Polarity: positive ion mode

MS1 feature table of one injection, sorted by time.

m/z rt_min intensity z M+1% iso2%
385.294 17.21 1.0e1 - - -
658.630 17.22 3.8e1 - - -
637.645 17.22 3.1e1 - - -
611.636 17.22 2.7e1 - - -
619.436 17.22 2.7e1 - - -
700.680 17.22 2.6e1 - - -
686.200 17.22 2.5e1 - - -
542.565 17.22 2.4e1 - - -
668.611 17.22 2.3e1 - - -
666.817 17.22 1.5e1 - - -
638.652 17.23 4.2e1 - - -
229.142 17.23 3.8e1 - - -
579.562 17.23 3.3e1 - - -
666.691 17.23 2.7e1 - - -
532.487 17.23 2.4e1 - - -
537.524 17.23 2.1e1 - - -
718.713 17.23 1.6e1 - - -
796.777 17.23 1.3e1 - - -
608.875 17.23 9.1e0 - - -
443.331 17.23 4.5e1 - - -
616.576 17.23 4.3e1 - - -
524.513 17.23 4.2e1 - - -
487.361 17.23 3.4e1 - - -
619.603 17.23 2.9e1 - - -
498.494 17.23 2.7e1 - - -
553.545 17.23 2.4e1 - - -
494.468 17.23 2.3e1 - - -
634.887 17.23 2.2e1 - - -
197.979 17.23 2.1e1 - - -
607.420 17.23 2.1e1 - - -
186.151 17.23 2.0e1 - - -
586.556 17.23 2.0e1 - - -
537.399 17.23 1.5e1 - - -
147.930 17.23 1.4e1 - - -
601.564 17.23 1.4e1 - - -
526.417 17.23 1.4e1 - - -
304.304 17.23 1.4e1 - - -
630.594 17.24 4.7e1 - - -
509.476 17.24 1.6e1 - - -
532.379 17.24 1.5e1 - - -
588.544 17.25 4.1e1 - - -
841.805 17.25 1.6e1 - - -
359.238 17.25 1.4e1 - - -
671.622 17.25 1.1e1 - - -
531.395 17.26 4.0e1 - - -
574.531 17.26 3.6e1 - - -
644.615 17.26 3.4e1 - - -
512.516 17.26 3.0e1 - - -
480.449 17.26 2.1e1 - - -
105.955 17.26 1.4e1 - - -
652.660 17.27 4.3e1 - - -
623.634 17.27 3.4e1 - - -
508.488 17.27 2.7e1 - - -
661.639 17.27 2.5e1 - - -
663.479 17.27 1.6e1 - - -
526.532 17.28 4.6e1 - - -
616.568 17.28 4.1e1 - - -
633.609 17.28 3.3e1 - - -
658.624 17.28 3.3e1 - - -
702.689 17.28 3.2e1 - - -
229.145 17.28 3.2e1 - - -
684.631 17.28 2.5e1 - - -
304.301 17.28 1.3e1 - - -
543.464 17.28 1.3e1 - - -
400.308 17.28 1.0e1 - - -
301.152 17.28 1.5e1 - - -
720.749 17.28 1.4e1 - - -
393.302 17.28 1.1e1 - - -
399.311 17.29 4.5e1 - - -
566.881 17.29 3.7e1 - - -
619.594 17.29 3.5e1 - - -
522.510 17.29 3.1e1 - - -
614.557 17.29 3.0e1 - - -
690.677 17.29 3.0e1 - - -
575.540 17.29 1.7e1 - - -
487.359 17.30 3.6e1 - - -
569.587 17.30 3.1e1 - - -
673.896 17.30 2.0e1 - - -
331.216 17.30 1.8e1 - - -
909.797 17.30 1.0e1 - - -
703.703 17.30 1.0e1 - - -
674.659 17.31 4.4e1 - - -
570.588 17.31 2.6e1 - - -
701.678 17.31 1.9e1 - - -
687.659 17.31 1.7e1 - - -
706.739 17.31 1.7e1 - - -
681.699 17.31 1.2e1 - - -
438.385 17.31 9.1e0 - - -
688.676 17.32 2.6e1 - - -
572.509 17.32 2.5e1 - - -
617.590 17.32 2.4e1 - - -
103.957 17.32 2.2e1 - - -
355.280 17.32 1.8e1 - - -
809.842 17.32 1.3e1 - - -
626.566 17.32 1.3e1 - - -
841.806 17.32 1.3e1 - - -
635.628 17.33 3.7e1 - - -
704.710 17.33 2.6e1 - - -
741.884 17.33 1.9e1 - - -
629.591 17.33 1.8e1 - - -
587.536 17.33 1.6e1 - - -
612.647 17.33 1.4e1 - - -
609.623 17.34 3.8e1 - - -
672.645 17.34 3.5e1 - - -
567.573 17.34 3.4e1 - - -
593.586 17.34 3.3e1 - - -
700.657 17.34 2.1e1 - - -
561.519 17.34 2.1e1 - - -
675.526 17.34 1.1e1 - - -
581.587 17.34 3.7e1 - - -
619.601 17.34 3.3e1 - - -
652.672 17.34 3.2e1 - - -
642.600 17.34 2.9e1 1 41 -
217.103 17.34 2.2e1 - - -
714.689 17.34 2.2e1 - - -
495.469 17.34 1.5e1 - - -
687.674 17.34 1.5e1 - - -
383.271 17.34 1.5e1 - - -
571.477 17.34 1.3e1 - - -
436.376 17.34 1.2e1 - - -
491.428 17.34 1.1e1 - - -
624.639 17.35 4.6e1 - - -
630.598 17.35 4.1e1 - - -
401.941 17.35 3.4e1 - - -
534.503 17.35 3.3e1 - - -
546.505 17.35 3.1e1 - - -
690.689 17.35 2.8e1 - - -
496.486 17.35 2.5e1 - - -
539.534 17.35 2.5e1 - - -
675.666 17.35 2.4e1 - - -
558.494 17.35 2.3e1 - - -
541.559 17.35 1.9e1 - - -
433.334 17.35 1.9e1 - - -
634.893 17.35 1.8e1 - - -
490.445 17.35 1.5e1 - - -
124.088 17.35 1.3e1 - - -
454.437 17.35 1.1e1 - - -
644.605 17.36 4.1e1 - - -
616.580 17.36 3.8e1 - - -
607.594 17.36 3.7e1 - - -
304.976 17.36 3.5e1 - - -
455.310 17.36 3.1e1 - - -
569.573 17.36 2.4e1 - - -
530.842 17.36 1.9e1 - - -
427.303 17.36 1.8e1 - - -
554.568 17.37 4.3e1 1 49 -
602.569 17.37 4.3e1 - - -
534.497 17.37 3.8e1 - - -
563.525 17.37 2.6e1 - - -
670.629 17.37 2.3e1 - - -
462.858 17.37 1.9e1 - - -
494.469 17.37 1.8e1 - - -
468.449 17.37 1.6e1 - - -
730.725 17.37 1.5e1 - - -
644.914 17.37 1.3e1 - - -
500.523 17.37 1.3e1 - - -
414.274 17.37 1.1e1 - - -
469.925 17.38 4.6e1 - - -
526.539 17.38 3.2e1 - - -
498.907 17.38 3.2e1 - - -
537.910 17.38 2.8e1 - - -
633.622 17.38 2.3e1 - - -
589.548 17.38 2.3e1 - - -
838.840 17.38 1.8e1 - - -
732.745 17.38 1.4e1 - - -
462.847 17.38 1.3e1 - - -
540.546 17.39 4.7e1 - - -
455.316 17.39 3.5e1 1 43 -
638.660 17.39 3.5e1 - - -
628.581 17.39 3.3e1 - - -
443.334 17.39 3.0e1 - - -
560.518 17.39 2.6e1 - - -
506.469 17.39 2.3e1 - - -
665.673 17.39 2.1e1 - - -
482.473 17.39 1.8e1 - - -
714.699 17.39 1.6e1 - - -
464.434 17.39 1.2e1 - - -
661.651 17.39 2.6e1 - - -
631.596 17.39 2.2e1 - - -
471.333 17.39 1.8e1 - - -
708.739 17.39 1.4e1 - - -
170.097 17.39 1.0e1 - - -
399.308 17.40 2.6e1 - - -
614.579 17.40 2.5e1 - - -
243.123 17.40 9.1e0 - - -
823.557 17.41 4.0e1 - - -
607.601 17.41 3.7e1 - - -
688.682 17.41 3.0e1 1 66 -
102.089 17.41 2.2e1 - - -
530.834 17.41 1.7e1 - - -
567.565 17.42 3.0e1 - - -
551.542 17.42 2.7e1 - - -
146.985 17.42 2.5e1 - - -
656.595 17.42 2.2e1 - - -
570.589 17.42 2.1e1 - - -
718.715 17.42 1.8e1 - - -
740.711 17.42 1.0e1 - - -
540.552 17.43 4.4e1 - - -
510.495 17.43 3.8e1 - - -
522.499 17.43 3.6e1 - - -
674.650 17.43 3.4e1 - - -
676.686 17.43 3.4e1 - - -
642.598 17.43 3.3e1 - - -
678.691 17.43 3.1e1 - - -
525.524 17.43 2.6e1 - - -
573.513 17.43 2.1e1 - - -
802.777 17.43 1.8e1 - - -
712.680 17.43 1.8e1 - - -
809.855 17.43 1.7e1 - - -
644.901 17.43 1.1e1 - - -
566.886 17.44 3.4e1 - - -
182.195 17.44 2.8e1 - - -
684.634 17.44 2.6e1 - - -
498.498 17.44 2.5e1 - - -
816.585 17.44 1.7e1 - - -
294.943 17.44 1.2e1 - - -
562.538 17.45 4.5e1 - - -
413.265 17.45 4.1e1 - - -
649.656 17.45 3.6e1 - - -
682.635 17.45 2.0e1 - - -
504.445 17.45 1.3e1 - - -
574.537 17.45 3.6e1 - - -
688.665 17.45 3.5e1 - - -
623.621 17.45 3.4e1 - - -
553.552 17.45 3.0e1 - - -
692.699 17.45 2.8e1 - - -
706.710 17.45 2.6e1 - - -
549.517 17.45 2.5e1 - - -
718.724 17.45 2.0e1 - - -
105.954 17.45 1.1e1 - - -
644.614 17.46 4.3e1 - - -
588.544 17.46 4.2e1 - - -
672.646 17.46 3.0e1 - - -
554.560 17.47 4.1e1 - - -
619.595 17.47 3.4e1 - - -
623.455 17.47 3.1e1 - - -
838.806 17.47 1.9e1 - - -
673.881 17.47 1.8e1 - - -
615.558 17.47 1.8e1 - - -
607.602 17.48 3.9e1 - - -
574.532 17.48 3.3e1 - - -
496.492 17.48 3.2e1 - - -
704.709 17.48 2.7e1 - - -
556.585 17.48 2.1e1 - - -
734.802 17.48 1.9e1 - - -
523.505 17.48 1.8e1 - - -
136.022 17.48 1.2e1 - - -
717.702 17.48 1.1e1 - - -
1081.800 17.48 9.1e0 - - -
638.655 17.49 4.5e1 - - -
595.595 17.49 3.2e1 - - -
569.588 17.49 2.1e1 - - -
186.148 17.49 2.0e1 - - -
802.796 17.49 1.8e1 - - -
476.420 17.49 1.1e1 - - -
672.633 17.50 3.4e1 - - -
637.643 17.50 3.2e1 - - -
661.643 17.50 2.3e1 - - -
575.537 17.50 2.3e1 - - -
586.534 17.50 2.1e1 - - -
741.867 17.50 2.0e1 - - -
492.451 17.50 1.7e1 - - -
504.455 17.50 1.6e1 - - -
521.487 17.50 1.5e1 - - -
623.631 17.50 4.2e1 - - -
401.933 17.50 3.8e1 - - -
609.620 17.50 3.7e1 - - -
716.703 17.50 2.4e1 - - -
665.683 17.50 2.3e1 - - -
668.624 17.50 2.0e1 - - -
662.663 17.51 4.4e1 1 65 -
401.941 17.51 3.2e1 - - -
619.606 17.51 3.2e1 - - -
542.557 17.51 2.3e1 - - -
442.302 17.51 1.9e1 - - -
644.913 17.51 1.3e1 - - -
170.102 17.51 1.2e1 - - -
524.513 17.52 4.5e1 - - -
621.615 17.52 4.4e1 - - -
538.533 17.52 4.3e1 - - -
548.518 17.52 4.1e1 - - -
676.670 17.52 4.0e1 - - -
600.546 17.52 3.0e1 - - -
589.551 17.52 1.9e1 - - -
103.957 17.52 1.9e1 - - -
525.532 17.52 1.7e1 - - -
509.480 17.52 1.6e1 - - -
511.511 17.52 1.4e1 - - -
478.445 17.52 1.2e1 - - -
701.683 17.52 1.1e1 - - -
440.420 17.52 8.8e0 - - -
484.487 17.53 2.1e1 - - -
639.660 17.53 1.7e1 - - -
528.542 17.53 1.5e1 - - -
568.578 17.54 4.4e1 - - -
526.541 17.54 2.9e1 - - -
1221.720 17.54 1.9e1 - - -
698.670 17.54 1.8e1 - - -
535.506 17.54 1.6e1 - - -
124.086 17.54 1.3e1 - - -
501.858 17.54 1.2e1 - - -
588.550 17.55 3.8e1 - - -
688.681 17.55 3.3e1 - - -
553.555 17.55 2.5e1 - - -
659.636 17.55 2.2e1 - - -
496.491 17.55 2.1e1 - - -
720.736 17.55 1.5e1 - - -
726.693 17.55 1.5e1 - - -
301.158 17.55 1.1e1 - - -
616.582 17.56 4.3e1 - - -
182.190 17.56 3.3e1 - - -
567.562 17.56 3.0e1 - - -
539.533 17.56 2.6e1 - - -
674.663 17.56 4.2e1 - - -
102.128 17.56 3.9e1 - - -
605.581 17.56 2.9e1 3 59 -
690.690 17.56 2.8e1 - - -
670.619 17.56 2.4e1 - - -
687.662 17.56 1.8e1 - - -
480.453 17.56 1.8e1 - - -
685.647 17.56 1.7e1 - - -
653.677 17.56 1.7e1 - - -
359.235 17.56 1.7e1 - - -
974.798 17.56 1.2e1 - - -
630.593 17.57 4.2e1 1 58 -
562.538 17.57 3.8e1 1 50 -
583.596 17.57 2.8e1 - - -
625.647 17.57 2.3e1 - - -
561.517 17.57 2.2e1 - - -
556.565 17.57 2.1e1 - - -
734.771 17.57 2.0e1 - - -
551.533 17.57 1.9e1 - - -
572.521 17.57 1.7e1 - - -
626.655 17.57 1.5e1 - - -
522.507 17.58 3.4e1 - - -
637.653 17.58 3.0e1 - - -
524.524 17.59 3.3e1 - - -
549.526 17.59 1.7e1 - - -
217.103 17.59 1.7e1 - - -
259.155 17.59 1.5e1 - - -
526.525 17.60 2.7e1 - - -
182.193 17.60 2.6e1 - - -
567.572 17.60 2.3e1 - - -
722.427 17.60 2.0e1 - - -
532.489 17.60 1.9e1 - - -
186.150 17.61 4.1e1 - - -
664.674 17.61 2.7e1 - - -
494.473 17.61 2.1e1 - - -
443.330 17.61 1.9e1 - - -
582.599 17.61 4.3e1 - - -
773.816 17.61 2.6e1 - - -
1221.744 17.61 2.4e1 - - -
520.494 17.61 2.0e1 - - -
506.461 17.61 1.8e1 - - -
670.639 17.61 1.8e1 - - -
105.955 17.62 3.8e1 - - -
1077.263 17.62 2.3e1 - - -
704.693 17.62 1.9e1 - - -
462.848 17.62 1.7e1 - - -
902.745 17.62 1.7e1 - - -
1145.709 17.62 1.3e1 - - -
530.840 17.63 3.2e1 - - -
611.634 17.63 2.2e1 - - -
1084.788 17.63 1.7e1 - - -
780.882 17.63 1.7e1 - - -
1142.734 17.64 4.5e1 - - -
622.433 17.64 4.5e1 - - -
229.143 17.64 3.3e1 - - -
646.618 17.65 3.5e1 - - -
215.127 17.65 2.8e1 - - -
1076.781 17.65 2.5e1 - - -
647.637 17.65 2.1e1 - - -
560.520 17.65 2.0e1 - - -
712.919 17.65 1.3e1 - - -
638.663 17.66 3.5e1 1 42 -
524.516 17.66 3.4e1 - - -
635.885 17.66 2.5e1 - - -
712.897 17.66 1.5e1 - - -
1006.765 17.67 4.1e1 - - -
1074.757 17.67 4.0e1 - - -
652.665 17.67 3.0e1 - - -
907.816 17.67 2.5e1 - - -
615.564 17.67 1.2e1 - - -
666.816 17.67 4.1e1 - - -
538.527 17.67 3.8e1 - - -
771.852 17.67 3.3e1 - - -
413.271 17.67 3.0e1 - - -
839.841 17.67 2.7e1 1 62 -
1068.749 17.67 1.4e1 - - -
1160.739 17.67 1.4e1 - - -
691.678 17.67 1.1e1 - - -
635.641 17.68 2.8e1 - - -
1008.788 17.68 2.4e1 - - -
977.774 17.68 2.2e1 - - -
1550.668 17.68 2.0e1 - - -
604.874 17.68 2.0e1 - - -
499.904 17.68 1.8e1 - - -
1314.744 17.69 4.4e1 - - -
1210.724 17.69 4.2e1 - - -
1278.724 17.69 3.6e1 - - -
